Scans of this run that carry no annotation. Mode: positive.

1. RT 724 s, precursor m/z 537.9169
129.9889 <100>
200.9527 <93>
226.9550 <60>
282.2792 <49>
197.9768 <47>
158.9659 <28>
131.9971 <27>
132.9868 <27>
174.9519 <27>
237.1149 <25>
263.1289 <24>
299.3237 <24>
334.1487 <24>
435.2688 <24>

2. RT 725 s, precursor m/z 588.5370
588.5374 <100>
226.9511 <31>
336.9327 <17>
263.1623 <16>
349.2272 <16>
570.4833 <16>
229.1386 <15>
434.9076 <15>
547.2799 <15>
158.9639 <14>
517.6300 <14>
298.9101 <13>
352.8946 <13>
430.4243 <13>

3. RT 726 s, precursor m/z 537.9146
200.9551 <100>
158.9634 <80>
129.9890 <60>
226.9511 <58>
282.2844 <40>
254.2888 <39>
265.9671 <32>
524.3576 <32>
283.2918 <31>
132.9890 <30>
150.1296 <29>
281.2855 <29>
240.2758 <28>
298.9101 <28>

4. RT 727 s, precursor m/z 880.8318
430.9149 <100>
469.9338 <80>
226.9528 <74>
472.9037 <66>
362.9299 <60>
158.9657 <50>
608.8800 <48>
334.9459 <44>
540.8901 <41>
184.0723 <40>
298.9101 <33>
471.9300 <31>
605.8881 <30>
248.0438 <29>

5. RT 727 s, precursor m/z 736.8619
430.9270 <100>
226.9546 <93>
362.9257 <74>
270.9776 <67>
702.8490 <62>
381.2982 <46>
566.8922 <46>
265.9656 <43>
634.8893 <43>
347.3033 <43>
465.2396 <41>
396.8896 <39>
498.9040 <39>
346.0027 <37>

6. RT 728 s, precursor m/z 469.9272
129.9879 <100>
158.9659 <40>
200.9556 <33>
165.0585 <24>
375.1529 <24>
137.0545 <23>
265.9637 <21>
261.1547 <20>
175.0862 <19>
232.0610 <19>
277.1353 <19>
382.6956 <18>
437.4888 <18>
296.3300 <18>

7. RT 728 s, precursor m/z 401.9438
129.9883 <100>
197.0834 <20>
331.2156 <20>
116.0559 <19>
138.1657 <17>
132.9868 <16>
136.1148 <15>
233.1173 <15>
283.2717 <15>
359.1639 <15>
362.9190 <15>
400.3325 <15>
317.0951 <14>
400.2091 <14>

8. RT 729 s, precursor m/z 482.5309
482.5334 <100>
254.2861 <22>
226.2526 <18>
411.2167 <15>
265.9656 <13>
464.5253 <13>
230.2546 <12>
282.3191 <12>
258.2840 <12>
360.9729 <12>
416.2607 <11>
421.2128 <11>
174.9361 <10>
217.1175 <10>

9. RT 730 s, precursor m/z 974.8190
430.9190 <100>
566.9016 <55>
702.8677 <50>
634.8895 <44>
226.9524 <35>
498.9047 <32>
362.9321 <29>
619.5535 <22>
158.9668 <19>
648.4510 <18>
703.4949 <18>
635.8739 <18>
739.2739 <18>
515.2601 <17>

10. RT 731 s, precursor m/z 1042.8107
226.9511 <100>
430.9151 <90>
702.8600 <81>
634.8747 <31>
770.8633 <26>
498.8995 <26>
567.9034 <24>
362.9359 <22>
715.3475 <22>
506.0496 <21>
336.9339 <20>
703.8604 <20>
838.7945 <19>
739.2739 <18>

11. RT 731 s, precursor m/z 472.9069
135.0025 <100>
471.3616 <79>
132.9890 <66>
200.9523 <53>
129.9884 <52>
314.8734 <50>
158.9640 <48>
162.9430 <47>
227.9501 <45>
230.9255 <45>
244.8913 <44>
265.9688 <42>
330.8933 <42>
415.1935 <41>

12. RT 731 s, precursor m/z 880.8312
608.8862 <100>
226.9574 <78>
702.8649 <74>
469.9276 <72>
741.8891 <64>
472.9010 <63>
676.8719 <56>
430.9236 <53>
294.9399 <52>
474.9266 <51>
791.3111 <50>
809.8484 <49>
362.9275 <48>
432.9094 <47>

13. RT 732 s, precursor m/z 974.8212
566.8960 <100>
226.9524 <81>
430.9157 <77>
498.9066 <50>
702.8723 <39>
362.9323 <37>
770.8524 <24>
634.8961 <23>
563.9471 <18>
501.9837 <18>
499.2140 <16>
660.8348 <16>
838.8417 <16>
443.9606 <16>

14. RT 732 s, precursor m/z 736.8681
226.9522 <100>
430.9156 <78>
431.9120 <65>
294.9560 <65>
362.9253 <47>
242.9982 <40>
469.9240 <40>
624.8703 <37>
382.3103 <36>
691.2651 <35>
668.5878 <34>
158.9641 <34>
212.1057 <34>
364.9312 <34>

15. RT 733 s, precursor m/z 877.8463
226.9523 <100>
336.9300 <65>
430.9182 <57>
404.9147 <53>
469.9197 <50>
540.8891 <45>
265.9618 <40>
566.9048 <40>
401.9441 <39>
362.9287 <33>
474.9194 <32>
217.1128 <32>
473.9074 <31>
541.9064 <29>

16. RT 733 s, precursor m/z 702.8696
226.9530 <100>
362.9290 <25>
158.9644 <14>
294.9408 <12>
430.9185 <11>
200.9579 <5>

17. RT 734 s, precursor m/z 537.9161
200.9541 <100>
265.9583 <83>
158.9629 <68>
226.9528 <63>
197.9745 <42>
400.1454 <38>
536.3338 <34>
535.3388 <28>
129.9884 <28>
365.1936 <27>
380.4292 <26>
230.9316 <25>
266.9662 <23>
255.2990 <22>

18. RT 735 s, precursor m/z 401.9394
129.9875 <100>
107.0712 <21>
137.1120 <20>
283.2683 <18>
246.9167 <17>
132.9868 <15>
158.9639 <15>
311.2991 <14>
221.0501 <14>
378.0573 <8>

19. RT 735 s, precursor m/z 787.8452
226.9544 <100>
158.9610 <43>
294.9361 <43>
336.9266 <38>
514.8987 <33>
242.9265 <26>
184.0760 <25>
270.9859 <23>
714.9271 <23>
476.1939 <22>
252.7583 <21>
517.3674 <21>
420.8861 <21>
784.5459 <21>

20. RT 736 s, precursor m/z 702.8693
226.9532 <100>
362.9302 <33>
294.9443 <15>
430.9175 <15>
158.9639 <12>
362.9623 <8>
566.9048 <7>
227.9574 <6>
226.9866 <5>
90.9793 <5>
364.2662 <5>
633.5565 <5>
265.9697 <5>
228.9655 <5>

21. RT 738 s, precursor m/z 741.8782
226.9536 <100>
200.9519 <39>
336.9353 <37>
265.9624 <35>
404.9208 <31>
286.9750 <19>
619.5337 <18>
462.8730 <17>
90.9755 <16>
472.8990 <15>
583.8949 <15>
265.9915 <14>
732.8001 <14>
337.9319 <14>

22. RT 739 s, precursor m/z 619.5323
226.9539 <100>
200.9562 <98>
619.5315 <59>
158.9610 <52>
202.9887 <49>
150.1301 <43>
103.0143 <42>
617.4974 <42>
368.9074 <40>
135.0054 <39>
279.9853 <39>
282.3117 <36>
281.9334 <35>
381.2992 <35>

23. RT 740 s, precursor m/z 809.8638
150.1299 <100>
226.9520 <57>
265.9641 <55>
472.9058 <47>
336.9314 <29>
158.9660 <24>
401.9406 <18>
469.9396 <17>
402.9478 <14>
218.8747 <12>
333.9704 <11>
473.8993 <11>
749.5746 <11>
270.9809 <11>

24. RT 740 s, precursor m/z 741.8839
226.9520 <100>
265.9638 <50>
404.9166 <38>
200.9513 <35>
336.9295 <33>
158.9673 <27>
381.3187 <26>
363.9244 <21>
638.8627 <19>
129.9982 <18>
446.2364 <17>
436.8896 <17>
268.9677 <17>
671.5965 <16>

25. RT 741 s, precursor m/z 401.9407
129.9896 <100>
270.0840 <61>
246.9198 <57>
131.9948 <56>
200.9494 <48>
226.9686 <47>
283.2681 <47>
211.0289 <45>
362.9250 <42>
197.9771 <38>
231.1040 <38>
136.1171 <32>
104.9952 <27>
343.9992 <23>

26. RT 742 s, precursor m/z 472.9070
200.9538 <100>
270.9805 <25>
135.0047 <22>
336.9263 <22>
158.9613 <14>
266.9722 <14>
173.0800 <14>
129.9890 <13>
226.9562 <13>
429.2649 <13>
172.1139 <12>
471.3681 <12>
379.9247 <12>
397.1889 <12>

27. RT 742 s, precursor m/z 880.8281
226.9538 <100>
540.8968 <71>
362.9347 <60>
404.9181 <60>
474.9381 <54>
469.9342 <52>
472.9053 <49>
336.9268 <48>
401.9482 <29>
560.8698 <29>
878.7009 <29>
326.1606 <29>
471.0009 <28>
406.9559 <28>

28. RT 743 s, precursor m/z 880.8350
608.8754 <100>
226.9568 <94>
472.9020 <82>
746.9099 <75>
540.8916 <68>
609.8881 <68>
605.8968 <65>
498.8996 <61>
362.9228 <54>
422.8728 <54>
469.9649 <54>
153.0652 <53>
363.9358 <52>
537.9182 <51>

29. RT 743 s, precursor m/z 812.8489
150.1289 <100>
226.9509 <31>
608.8809 <22>
469.9274 <16>
540.8994 <14>
430.9115 <12>
472.9037 <10>
473.9036 <10>
158.9613 <9>
336.9257 <9>
566.8812 <9>
150.1629 <9>
333.9413 <8>
164.1495 <8>

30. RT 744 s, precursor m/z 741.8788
226.9538 <100>
265.9666 <94>
200.9538 <75>
404.9205 <42>
336.9335 <36>
197.9729 <27>
381.3018 <27>
739.7069 <23>
362.9253 <20>
472.8427 <20>
270.9809 <19>
334.9349 <17>
639.8087 <17>
430.9075 <17>

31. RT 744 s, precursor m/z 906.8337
430.9154 <100>
498.9045 <73>
226.9536 <65>
362.9276 <49>
566.8982 <26>
158.9641 <24>
432.9147 <19>
634.8730 <15>
693.7842 <14>
363.9362 <13>
702.8793 <13>
770.8651 <13>
499.9136 <12>
329.8949 <10>

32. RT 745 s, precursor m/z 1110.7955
226.9510 <100>
566.9001 <61>
634.8918 <54>
770.8607 <53>
158.9613 <50>
430.9157 <48>
498.8976 <43>
309.9872 <33>
702.8760 <33>
906.8315 <32>
472.9076 <32>
838.9017 <32>
297.1236 <28>
401.9309 <28>

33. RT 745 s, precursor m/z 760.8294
226.9529 <100>
216.9250 <47>
362.9288 <38>
352.8979 <33>
218.9198 <30>
158.9662 <29>
265.9646 <27>
294.9340 <24>
742.8225 <24>
270.9789 <23>
353.2817 <21>
472.9184 <21>
136.0034 <20>
531.5002 <20>

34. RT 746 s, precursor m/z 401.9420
129.9875 <100>
177.0959 <55>
331.2156 <47>
342.0787 <47>
227.9561 <44>
285.2750 <42>
158.9689 <39>
228.9127 <37>
266.9695 <37>
389.1780 <33>
261.1290 <29>
180.9865 <28>
389.2251 <27>
399.2183 <27>

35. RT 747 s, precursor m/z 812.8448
150.1300 <100>
226.9513 <19>
540.9026 <19>
430.9149 <15>
469.9240 <15>
472.9017 <14>
404.9152 <13>
542.9319 <11>
566.8979 <10>
413.2573 <8>
135.0009 <8>
406.9520 <8>
674.8807 <8>
151.1384 <8>

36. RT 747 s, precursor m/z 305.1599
212.2363 <100>
305.1631 <82>
176.1094 <38>
275.1609 <32>

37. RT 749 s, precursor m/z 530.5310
226.9511 <100>
530.5291 <84>
258.9178 <36>
158.9679 <32>
362.9266 <31>
415.2948 <29>
495.3573 <29>
162.9456 <27>
200.9536 <27>
520.7817 <25>
497.8054 <25>
190.9213 <24>
501.9837 <23>
528.5633 <22>

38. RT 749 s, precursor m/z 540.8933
200.9539 <100>
158.9639 <47>
226.9499 <19>
189.0861 <16>
129.9869 <12>
263.1203 <12>
539.2776 <12>
135.0060 <11>
159.9666 <11>
303.0603 <11>
298.9101 <11>
132.9888 <10>
232.9320 <10>
270.9804 <10>

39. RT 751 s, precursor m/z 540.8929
200.9558 <100>
135.0033 <44>
226.9473 <26>
201.9692 <21>
158.9693 <18>
162.9430 <18>
286.3079 <17>
362.9380 <16>
294.9273 <15>
336.9339 <15>
197.9734 <14>
472.8384 <13>
129.9881 <13>
242.9207 <12>

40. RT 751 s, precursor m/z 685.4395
685.4447 <100>
619.5425 <42>
226.9522 <37>
366.9071 <30>
259.0748 <22>
683.7195 <19>
150.1369 <18>
227.9501 <17>
614.3679 <16>
362.9306 <16>
620.5369 <16>
297.1064 <16>
275.1114 <15>
307.9826 <15>

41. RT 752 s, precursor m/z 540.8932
200.9532 <100>
226.9525 <83>
158.9650 <55>
143.1602 <23>
539.3381 <22>
265.9559 <22>
230.9225 <20>
135.0044 <20>
267.0638 <20>
254.2889 <19>
266.9695 <18>
454.5018 <18>
181.0803 <16>
436.4945 <16>

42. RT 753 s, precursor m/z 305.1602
305.1567 <100>
212.2399 <74>
91.0571 <35>
92.0569 <32>
171.0984 <29>
248.0313 <29>
243.0541 <26>
303.1851 <25>
246.0512 <24>
129.9904 <21>
287.1267 <17>

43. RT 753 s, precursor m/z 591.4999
591.4987 <100>
317.9959 <21>
140.9660 <21>
226.9527 <20>
588.5689 <19>
525.3196 <18>
530.8535 <17>
286.2978 <17>
488.8674 <17>
501.4487 <17>
158.9667 <17>
298.9175 <17>
336.9339 <16>
200.9466 <16>

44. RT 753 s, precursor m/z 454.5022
454.4961 <100>
178.9894 <23>
230.9225 <20>
129.9881 <20>
226.2616 <20>
98.9169 <18>
109.1010 <18>
148.9638 <18>
215.1659 <17>
257.1595 <17>
184.9844 <16>
201.9494 <16>
254.2835 <16>
149.1363 <15>

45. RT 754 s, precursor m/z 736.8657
226.9541 <100>
381.3109 <44>
362.9348 <40>
634.8819 <35>
165.0994 <35>
462.8987 <31>
430.9173 <28>
696.3898 <28>
294.9406 <28>
498.9263 <28>
669.3548 <26>
601.1846 <24>
310.9129 <23>
532.1750 <23>

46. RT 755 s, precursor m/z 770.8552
226.9537 <100>
362.9299 <86>
430.9163 <39>
294.9421 <22>
431.9195 <15>
158.9661 <15>
184.0733 <10>
566.8906 <9>
228.9759 <7>
120.9652 <7>
431.0764 <7>
575.2850 <6>
702.5029 <6>
709.5466 <6>

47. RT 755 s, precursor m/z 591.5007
591.4927 <100>
249.2238 <23>
532.5377 <22>
123.0491 <22>
342.9332 <22>
369.1253 <22>
552.4507 <22>
345.2480 <21>
294.9395 <21>
406.9298 <21>
506.8468 <21>
158.9651 <20>
301.1992 <20>
336.9193 <19>

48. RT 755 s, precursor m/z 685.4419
685.4367 <100>
619.5328 <44>
226.9541 <26>
265.9614 <20>
200.9575 <14>
248.1253 <13>
150.1317 <13>
242.9207 <12>
227.9622 <12>
469.9304 <12>
529.4604 <12>
621.5267 <12>
228.9579 <11>
411.2086 <11>

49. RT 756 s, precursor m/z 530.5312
530.5336 <100>
226.9523 <21>
333.2834 <9>
133.0763 <9>
197.9813 <9>
239.9520 <8>
528.4214 <8>
158.9647 <8>
150.1272 <7>
135.0022 <7>
137.0568 <7>
367.9104 <7>
250.1609 <7>
259.0171 <7>

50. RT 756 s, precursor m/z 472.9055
135.0018 <100>
198.9935 <45>
471.3298 <45>
129.9915 <38>
240.0877 <36>
470.7721 <35>
337.1166 <33>
265.9623 <32>
158.9672 <30>
200.9545 <28>
463.5112 <28>
359.2167 <28>
266.9695 <26>
197.9729 <26>

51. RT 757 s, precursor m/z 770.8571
226.9534 <100>
362.9324 <94>
294.9410 <24>
184.0752 <19>
430.9189 <18>
158.9644 <17>
498.9023 <12>
227.9531 <12>
767.8259 <9>
265.9753 <9>
263.1696 <8>
181.0883 <8>
363.0973 <8>
431.9258 <7>

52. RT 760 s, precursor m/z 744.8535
472.9099 <100>
226.9519 <85>
336.9277 <76>
540.8892 <72>
404.9160 <69>
430.9214 <67>
470.9334 <55>
362.9292 <54>
469.9276 <50>
158.9694 <42>
200.9513 <40>
270.9797 <37>
619.5634 <34>
608.9026 <31>

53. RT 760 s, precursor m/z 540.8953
200.9541 <100>
129.9876 <44>
135.0049 <41>
226.9590 <32>
158.9657 <20>
205.0012 <16>
202.9603 <15>
221.9772 <13>
276.9332 <13>
309.1363 <13>
502.8759 <13>
136.0057 <13>
266.9857 <12>
159.9666 <12>

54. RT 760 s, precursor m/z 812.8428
150.1293 <100>
226.9535 <19>
498.9070 <12>
404.9141 <12>
540.9012 <11>
430.9199 <10>
809.5992 <10>
678.9091 <10>
135.1066 <9>
405.9468 <8>
540.2167 <8>
537.9205 <7>
502.0149 <7>
353.2667 <7>

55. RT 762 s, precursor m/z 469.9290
129.9898 <100>
158.9639 <55>
199.0047 <28>
450.2266 <27>
467.4874 <27>
130.9930 <24>
197.9813 <23>
173.0303 <23>
147.0124 <22>
226.9536 <22>
143.0340 <22>
217.1028 <22>
216.9299 <20>
311.2991 <20>

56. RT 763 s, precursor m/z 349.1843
349.1862 <100>
274.1417 <31>
147.0341 <25>
230.0583 <25>
347.2552 <19>
334.1378 <6>

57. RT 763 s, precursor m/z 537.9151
200.9540 <100>
129.9892 <48>
265.9673 <37>
226.9503 <25>
492.5468 <24>
265.1483 <17>
267.0605 <17>
239.9674 <16>
300.3329 <15>
299.9192 <15>
330.9078 <15>
284.2909 <14>
401.1492 <14>
128.9487 <14>

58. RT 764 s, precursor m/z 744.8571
472.9063 <100>
226.9551 <98>
336.9274 <64>
404.9138 <63>
158.9676 <63>
540.8829 <42>
474.9499 <39>
476.9120 <35>
609.9019 <34>
402.9464 <33>
135.0049 <32>
265.9687 <31>
672.8039 <31>
710.9363 <31>

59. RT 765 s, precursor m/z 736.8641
226.9541 <100>
362.9312 <75>
294.9389 <74>
465.2248 <74>
430.9203 <71>
265.9634 <65>
173.0957 <58>
150.1296 <56>
281.9535 <55>
534.9194 <55>
634.8832 <53>
431.9264 <50>
230.2516 <49>
281.1754 <46>

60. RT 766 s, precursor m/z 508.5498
508.5518 <100>
265.9591 <12>
200.9579 <11>
213.0604 <10>
503.9699 <10>
158.9639 <10>
373.2395 <10>
321.1695 <10>
277.1784 <9>
319.1575 <9>
230.9285 <9>
491.5685 <9>
326.3296 <9>
251.1251 <8>

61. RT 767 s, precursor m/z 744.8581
226.9528 <100>
336.9238 <92>
472.9050 <66>
404.9217 <57>
430.9248 <56>
158.9599 <51>
469.9214 <50>
540.8948 <41>
406.9512 <40>
541.8832 <37>
677.3284 <33>
391.9075 <32>
408.9678 <30>
265.9685 <30>

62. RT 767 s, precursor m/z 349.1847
349.1855 <100>
129.9926 <14>
143.9972 <13>
218.0363 <9>
242.0498 <5>

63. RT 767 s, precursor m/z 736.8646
226.9536 <100>
362.9328 <70>
566.8868 <49>
498.9157 <46>
465.2165 <41>
256.9585 <29>
200.9635 <28>
464.9091 <25>
702.8766 <24>
242.9176 <24>
268.9666 <24>
197.9785 <23>
270.9809 <23>
118.1190 <23>

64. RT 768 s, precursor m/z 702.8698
226.9534 <100>
362.9292 <37>
227.9523 <13>
430.9178 <11>
158.9659 <9>
294.9419 <9>
363.9261 <7>
298.9170 <4>

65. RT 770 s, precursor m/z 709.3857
226.9540 <100>
709.3793 <69>
362.9281 <65>
200.9504 <53>
158.9655 <46>
432.9218 <35>
570.8589 <35>
707.4277 <34>
573.2961 <34>
669.2313 <32>
333.9413 <31>
242.9263 <30>
572.0817 <30>
483.8944 <29>

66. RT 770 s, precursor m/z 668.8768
226.9519 <100>
465.2088 <54>
158.9658 <52>
429.1906 <36>
634.8865 <28>
404.9249 <26>
150.1272 <25>
227.9552 <25>
620.2918 <24>
265.9623 <23>
336.9255 <23>
531.2433 <23>
430.9153 <23>
466.2317 <23>

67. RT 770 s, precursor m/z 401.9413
129.9928 <100>
210.0932 <29>
136.1148 <28>
400.1867 <25>
132.9661 <23>
150.1320 <23>
283.2632 <23>
399.2819 <21>
132.9936 <21>
151.1311 <21>
399.3456 <19>
399.3098 <4>

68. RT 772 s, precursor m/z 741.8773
265.9658 <100>
200.9526 <70>
336.9266 <69>
226.9528 <63>
404.9172 <46>
540.8876 <34>
430.9056 <32>
732.8109 <28>
308.9929 <26>
298.9102 <26>
562.8984 <25>
227.9482 <25>
129.9858 <24>
363.1845 <24>

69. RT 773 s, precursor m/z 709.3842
226.9534 <100>
345.1888 <28>
336.9341 <26>
371.1738 <26>
303.0777 <25>
227.9592 <24>
310.9305 <24>
158.9639 <24>
244.9816 <24>
425.3155 <23>
430.9151 <23>
436.8771 <23>
382.4154 <22>
294.9389 <21>

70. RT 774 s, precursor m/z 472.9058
200.9546 <100>
226.9506 <48>
135.0049 <45>
471.3326 <42>
244.9847 <30>
119.0835 <28>
133.9755 <27>
129.9894 <26>
158.9673 <23>
116.0517 <23>
197.9813 <22>
172.1165 <21>
265.9656 <21>
136.0080 <20>

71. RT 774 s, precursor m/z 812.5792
150.1287 <100>
226.9524 <58>
151.1347 <40>
336.9305 <39>
265.9594 <36>
404.9208 <31>
282.2744 <27>
158.9644 <25>
401.9462 <22>
430.9106 <20>
498.9072 <19>
270.9737 <19>
200.9529 <18>
472.9123 <18>

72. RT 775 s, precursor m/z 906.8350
430.9189 <100>
362.9309 <97>
226.9538 <73>
566.8925 <49>
498.9040 <33>
634.8750 <26>
420.8902 <23>
702.8693 <22>
703.8803 <16>
363.9434 <16>
294.9368 <16>
364.9236 <13>
470.3274 <13>
568.9870 <12>

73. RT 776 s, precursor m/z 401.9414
129.9890 <100>
150.1223 <52>
313.3038 <33>
354.2175 <31>
156.9453 <30>
104.9932 <28>
399.2462 <27>
169.0480 <26>
265.0122 <26>
362.9532 <26>
179.0692 <25>
235.1241 <23>
331.2192 <23>
198.9965 <21>

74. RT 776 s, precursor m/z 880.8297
226.9527 <100>
472.9036 <76>
430.9166 <63>
474.9355 <50>
362.9320 <43>
406.9659 <40>
748.8774 <38>
158.9605 <37>
404.9224 <36>
812.5920 <35>
336.9259 <34>
396.9113 <31>
582.9023 <30>
90.9793 <29>

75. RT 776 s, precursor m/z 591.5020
591.5084 <100>
434.8977 <82>
158.9683 <63>
265.9591 <51>
588.5352 <45>
242.9145 <41>
252.9830 <41>
366.9071 <40>
189.0915 <39>
159.9641 <37>
195.0602 <35>
362.9304 <35>
335.1608 <33>
589.4432 <33>

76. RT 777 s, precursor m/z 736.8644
226.9521 <100>
158.9626 <64>
294.9431 <42>
734.5802 <34>
362.9278 <33>
362.9607 <33>
394.8799 <31>
430.9088 <28>
230.9346 <26>
420.8938 <25>
189.0779 <24>
326.9194 <24>
354.8958 <24>
566.8924 <24>

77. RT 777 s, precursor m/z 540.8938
200.9538 <100>
135.0048 <59>
420.8590 <27>
158.9683 <26>
162.9439 <20>
226.9536 <19>
269.3159 <19>
299.3129 <18>
336.9339 <17>
132.9873 <17>
230.9280 <16>
298.9122 <16>
197.9751 <16>
254.3047 <16>

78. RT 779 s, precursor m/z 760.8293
226.9543 <100>
352.9012 <38>
184.0756 <35>
362.9258 <28>
129.9858 <26>
216.9231 <25>
227.9552 <23>
430.9199 <20>
336.9280 <19>
158.9627 <18>
294.9395 <17>
353.1022 <17>
330.2420 <16>
197.0862 <16>

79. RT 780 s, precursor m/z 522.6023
522.6014 <100>
174.9519 <8>
404.9209 <8>
135.0049 <7>
237.1487 <7>
337.9392 <7>
226.9528 <7>
200.9575 <7>
251.0116 <7>
254.2922 <7>
298.1089 <6>
270.3130 <6>
281.0052 <6>
310.3552 <6>

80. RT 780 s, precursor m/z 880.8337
226.9523 <100>
608.8805 <52>
540.8964 <36>
430.9196 <30>
498.9154 <29>
676.8698 <22>
796.8127 <20>
265.9623 <17>
813.2559 <17>
812.8326 <16>
472.4403 <16>
664.8314 <16>
294.9390 <15>
814.7776 <15>

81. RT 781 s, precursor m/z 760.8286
226.9546 <100>
362.9243 <90>
420.8922 <55>
566.8954 <50>
352.9050 <44>
490.8782 <39>
158.9647 <39>
430.9252 <36>
488.8816 <36>
446.9093 <34>
558.8539 <33>
336.9302 <31>
758.5715 <29>
556.8608 <28>

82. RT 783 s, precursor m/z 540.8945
200.9517 <100>
134.9997 <31>
158.9646 <12>
114.1280 <11>
254.2888 <11>
255.2858 <10>
298.9205 <10>
357.8676 <10>
146.0656 <9>
420.8657 <9>
174.9440 <9>
129.9904 <9>
276.9299 <9>
306.9462 <9>

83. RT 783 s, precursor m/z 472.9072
135.0036 <100>
470.2540 <80>
265.1451 <74>
403.3126 <73>
90.9850 <68>
142.9578 <63>
132.9868 <62>
299.2096 <62>
200.9504 <61>
249.1641 <61>
269.0775 <58>
402.8411 <58>
270.9809 <55>
129.9912 <54>

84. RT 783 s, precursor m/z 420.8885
158.9666 <100>
150.1296 <71>
148.9375 <35>
240.1123 <35>
135.0049 <31>
200.9607 <31>
362.8887 <31>
383.1903 <31>
127.0349 <28>
129.9881 <24>
107.9689 <23>
222.9003 <20>
240.9260 <19>
270.9743 <19>

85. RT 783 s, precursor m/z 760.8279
226.9538 <100>
352.9015 <69>
488.8798 <66>
420.8884 <65>
362.9304 <55>
158.9623 <46>
758.5631 <40>
270.9809 <39>
294.9402 <39>
351.9625 <33>
200.9731 <31>
717.5156 <29>
378.9052 <29>
608.8627 <28>

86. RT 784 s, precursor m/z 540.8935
200.9543 <100>
226.9511 <19>
135.0012 <18>
336.9278 <13>
249.1861 <12>
90.9774 <11>
203.0256 <11>
201.9692 <11>
282.3179 <11>
488.8674 <11>
520.5501 <11>
251.1346 <10>
152.0524 <10>
197.9729 <10>

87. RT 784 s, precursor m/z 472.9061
200.9553 <100>
135.0039 <26>
158.9698 <22>
283.1196 <16>
129.9904 <15>
202.9915 <15>
276.1389 <15>
219.0750 <14>
471.3262 <14>
197.9813 <13>
226.9514 <13>
230.9285 <13>
351.1378 <13>
132.9913 <12>

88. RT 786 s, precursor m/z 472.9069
200.9528 <100>
158.9649 <48>
135.0044 <48>
243.9454 <24>
441.2726 <20>
164.9179 <18>
90.9774 <18>
267.1321 <16>
129.9904 <15>
197.9787 <15>
302.1533 <15>
332.1254 <14>
339.8444 <14>
353.8692 <14>

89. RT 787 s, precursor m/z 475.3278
475.3297 <100>
200.9522 <11>
135.0040 <6>
430.7175 <5>
386.9433 <4>
429.2883 <4>
202.0767 <4>
134.0262 <4>
249.1107 <4>
158.9659 <3>
162.9405 <3>
243.9485 <3>
438.8052 <3>
226.9536 <3>

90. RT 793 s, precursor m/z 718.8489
226.9521 <100>
158.9654 <85>
376.9116 <63>
378.9197 <59>
310.9245 <38>
444.8951 <32>
336.9395 <32>
220.9495 <31>
242.9299 <30>
667.6105 <28>
398.8990 <27>
568.8161 <27>
316.9285 <25>
175.9404 <25>

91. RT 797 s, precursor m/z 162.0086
135.1060 <100>
146.1004 <72>
134.1007 <57>
98.9625 <44>
121.0900 <44>
120.9411 <38>
146.9907 <36>
116.9314 <36>
116.9754 <35>
119.0792 <34>
150.9574 <33>
140.9636 <33>
100.9342 <32>
136.9426 <32>

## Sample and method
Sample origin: Homo sapiens
Mass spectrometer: maXis
Preparation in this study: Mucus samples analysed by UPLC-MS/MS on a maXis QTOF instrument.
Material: sinus mucus
Title: CF sinusitis samples
